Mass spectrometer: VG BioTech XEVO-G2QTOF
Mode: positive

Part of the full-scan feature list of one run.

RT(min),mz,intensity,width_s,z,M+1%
4.31,358.112,1.3e3,2,-,-
4.32,331.116,1.2e3,1,-,-
4.44,191.143,2.9e3,2,1,16
4.44,207.138,1.8e3,2,-,-
4.45,133.101,1.7e3,3,-,-
4.45,209.154,1.2e3,3,-,-
4.46,207.067,1.7e3,1,-,-
4.47,237.112,1.8e3,3,1,16
4.49,747.325,2.2e3,3,-,-
4.57,241.072,1.7e3,3,-,-
4.58,176.110,1.4e3,3,-,-
4.59,700.270,1.4e3,3,1,41
4.59,197.117,3.3e3,2,1,11
4.59,237.113,1.6e3,2,-,-
4.65,577.186,1.1e3,1,-,-
4.66,592.181,1.2e3,4,-,-
4.66,207.066,7.3e3,4,1,16
4.66,557.169,1.5e3,2,-,-
4.66,576.180,5.6e3,3,1,26
4.66,465.097,1.2e4,4,1,26
4.67,575.177,1.7e4,4,-,-
4.68,192.066,2.5e3,3,1,13
4.84,191.143,1.2e3,3,1,14
4.85,578.406,2.0e3,3,-,-
4.87,575.176,1.4e3,3,-,-
4.90,649.288,1.4e3,3,1,42
4.91,370.122,1.9e3,3,-,-
4.91,351.108,3.0e3,3,-,-
4.91,526.219,2.1e3,3,1,23
4.91,793.330,5.0e3,2,1,51
4.92,369.118,9.6e3,3,-,-
4.92,207.066,7.1e3,3,-,-
4.93,209.154,1.6e3,3,-,-
4.93,191.143,1.2e3,3,-,-
4.94,747.320,1.1e3,1,-,-
4.95,793.323,1.4e3,1,-,-
4.96,207.067,1.8e3,2,-,-
5.01,191.143,2.5e3,3,-,-
5.02,174.055,1.3e3,3,-,-
5.06,544.261,1.1e3,3,-,-
5.06,207.066,1.1e3,1,-,-
5.07,736.306,3.8e3,3,1,40
5.09,575.286,2.2e3,2,1,31
5.09,601.265,1.6e3,2,-,-
5.09,619.275,8.7e3,3,1,40
5.10,573.269,1.9e3,3,-,-
5.11,575.281,1.7e3,1,-,-
5.11,736.310,1.3e3,1,-,-
5.13,355.117,1.2e3,3,-,-
5.14,337.106,1.3e3,3,-,-
5.14,325.107,2.9e3,3,-,-
5.23,176.069,1.1e3,2,-,-
5.24,176.071,1.4e3,2,1,12
5.27,222.149,1.3e3,3,1,25
5.28,207.065,2.4e3,3,-,-
5.28,575.176,3.3e3,3,-,-
5.38,538.221,1.1e3,1,1,34
5.40,209.154,1.1e3,3,-,-
5.42,179.108,1.2e3,3,1,14
5.42,161.096,1.4e3,3,-,-
5.43,133.102,1.1e3,2,-,-
5.44,543.208,1.4e3,4,1,37
5.44,525.195,1.9e3,3,1,37
5.45,191.143,4.7e3,3,-,-
5.50,327.207,2.5e3,3,-,-
5.56,321.206,1.4e3,3,-,-
5.57,257.128,1.1e3,3,-,-
5.63,191.143,1.1e3,1,-,-
5.64,191.143,1.4e3,2,-,-
5.67,632.282,1.2e3,2,-,-
5.67,647.273,2.6e3,3,1,33
5.67,631.278,2.8e3,3,-,-
5.68,585.272,1.2e3,3,-,-
5.79,158.961,2.0e3,79,-,-
5.84,166.087,1.1e3,3,1,18
5.87,233.191,1.7e3,3,1,17
5.97,192.065,1.2e3,1,-,-
6.01,321.207,4.1e3,3,-,-
6.01,339.217,2.7e3,3,-,-
6.04,600.297,1.1e3,3,-,-
6.12,201.048,4.2e3,3,1,15
6.18,339.216,1.1e3,3,-,-
6.37,349.238,4.9e3,3,1,25
6.44,550.313,1.4e3,3,-,-
6.45,532.303,1.2e3,2,-,-
6.54,367.248,1.5e3,3,-,-
6.54,349.237,3.1e3,3,1,24
6.59,490.257,1.9e3,2,1,19
6.61,532.303,8.4e3,3,1,33
6.63,291.195,1.1e3,3,-,-
6.68,378.300,1.7e3,3,-,-
6.78,552.328,1.1e3,3,-,-
6.79,351.250,1.5e3,2,-,-
6.80,351.253,1.8e3,3,1,34
6.86,181.123,5.2e3,3,1,17
6.90,321.206,1.8e3,3,1,16
6.90,339.217,1.6e3,3,-,-
6.91,349.238,1.8e3,4,-,-
6.94,351.253,1.4e3,2,-,-
7.03,534.319,1.4e3,3,-,-
